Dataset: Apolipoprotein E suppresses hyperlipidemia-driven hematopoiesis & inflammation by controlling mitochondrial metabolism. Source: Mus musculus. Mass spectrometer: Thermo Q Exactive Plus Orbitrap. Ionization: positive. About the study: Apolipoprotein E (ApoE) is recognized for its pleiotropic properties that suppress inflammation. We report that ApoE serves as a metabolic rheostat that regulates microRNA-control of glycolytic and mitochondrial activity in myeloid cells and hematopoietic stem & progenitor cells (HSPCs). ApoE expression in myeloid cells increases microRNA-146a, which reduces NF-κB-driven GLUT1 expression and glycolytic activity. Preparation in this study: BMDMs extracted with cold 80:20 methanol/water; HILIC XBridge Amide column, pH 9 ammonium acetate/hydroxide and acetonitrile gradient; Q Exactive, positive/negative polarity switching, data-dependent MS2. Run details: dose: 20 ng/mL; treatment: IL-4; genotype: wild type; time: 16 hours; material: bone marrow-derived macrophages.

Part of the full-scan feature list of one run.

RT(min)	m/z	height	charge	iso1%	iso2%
4.67	231.159	6.9e4	-	-	-
4.70	228.196	1.7e5	-	-	-
4.70	260.149	1.4e5	-	-	-
4.70	159.076	1.2e5	-	-	-
4.70	372.347	6.9e4	-	-	-
4.70	293.190	6.6e4	-	-	-
4.73	267.145	1.7e6	1	11	-
4.73	139.915	1.5e6	-	-	-
4.73	107.967	3.9e5	-	-	-
4.73	148.993	3.0e5	-	-	-
4.73	282.191	2.3e5	-	-	-
4.73	370.243	1.9e5	-	-	-
4.73	259.165	1.4e5	-	-	-
4.73	111.055	1.3e5	-	-	-
4.73	260.160	1.1e5	-	-	-
4.73	269.115	8.6e4	-	-	-
4.73	355.063	8.1e4	-	-	-
4.73	249.134	7.1e4	-	-	-
4.73	226.107	6.6e4	-	-	-
4.76	326.217	2.3e5	-	-	-
4.76	238.165	1.5e5	-	-	-
4.76	210.052	1.5e5	-	-	-
4.76	192.944	1.2e5	-	-	-
4.76	253.141	1.0e5	-	-	-
4.76	360.201	8.0e4	-	-	-
4.76	374.362	7.8e4	-	-	-
4.76	91.058	6.7e4	-	-	-
4.76	207.124	6.6e4	-	-	-
4.78	351.158	3.1e5	-	-	-
4.78	346.331	3.0e5	-	-	-
4.78	273.181	2.9e5	-	-	-
4.81	301.187	1.7e5	-	-	-
4.81	301.176	1.1e5	-	-	-
4.81	194.079	9.6e4	-	-	-
4.81	482.020	6.6e4	-	-	-
4.84	345.201	6.4e4	-	-	-
4.87	343.223	7.2e4	-	-	-
4.87	347.335	6.5e4	-	-	-
4.87	399.250	6.4e4	-	-	-
4.90	445.233	2.6e5	-	-	-
4.90	120.056	1.7e5	-	-	-
4.90	810.598	1.1e5	1	47	-
4.90	122.071	1.0e5	-	-	-
4.90	784.581	8.7e4	-	-	-
4.90	357.238	8.0e4	-	-	-
4.90	809.586	7.2e4	-	-	-
4.93	782.567	2.4e5	-	-	-
4.93	83.063	1.2e5	-	-	-
4.93	217.129	1.0e5	-	-	-
4.93	724.525	8.0e4	-	-	-
4.95	365.157	6.6e4	-	-	-
4.98	94.053	3.0e5	-	-	-
5.04	228.232	7.4e4	-	-	-
5.04	197.873	6.6e4	-	-	-
5.07	732.552	1.8e5	1	48	-
5.07	808.583	1.6e5	-	-	-
5.07	783.570	1.1e5	-	-	-
5.07	84.057	1.1e5	-	-	-
5.07	161.092	9.9e4	-	-	-
5.07	768.586	9.7e4	1	51	-
5.07	184.112	9.7e4	-	-	-
5.10	79.029	6.0e5	-	-	-
5.10	786.598	1.7e5	1	53	-
5.10	170.073	8.0e4	-	-	-
5.12	152.071	4.8e5	-	-	-
5.12	760.582	2.7e5	1	41	-
5.12	758.567	1.5e5	1	46	-
5.12	794.602	9.4e4	-	-	-
5.12	170.075	9.1e4	-	-	-
5.12	750.541	7.9e4	-	-	-
5.15	530.288	8.9e4	-	-	-
5.18	114.893	9.1e4	-	-	-
5.18	134.060	8.9e4	-	-	-
5.21	112.896	2.9e5	-	-	-
5.21	108.068	2.9e5	-	-	-
5.21	373.061	9.2e4	-	-	-
5.21	357.087	8.4e4	-	-	-
5.24	266.173	2.0e5	-	-	-
5.24	400.342	1.5e5	1	30	-
5.24	286.310	8.3e4	-	-	-
5.24	315.087	7.0e4	-	-	-
5.27	336.109	6.4e4	-	-	-
5.29	81.988	4.1e5	-	-	-
5.32	233.055	4.3e5	1	10	-
5.32	209.158	3.6e5	1	9	-
5.32	838.556	1.7e5	1	46	-
5.32	836.541	1.7e5	1	62	-
5.32	812.542	1.6e5	1	46	25
5.32	331.061	1.2e5	-	-	-
5.32	840.570	8.6e4	1	42	-
5.32	303.096	6.4e4	-	-	-
5.35	217.081	3.1e5	-	-	-
5.35	245.099	1.9e5	-	-	-
5.35	249.029	1.7e5	-	-	-
5.35	142.869	1.4e5	-	-	-
5.35	372.310	1.2e5	-	-	-
5.35	281.172	8.1e4	-	-	-
5.38	168.066	3.9e5	-	-	-
5.38	281.090	3.4e5	1	13	-
5.38	265.116	1.7e5	-	-	-
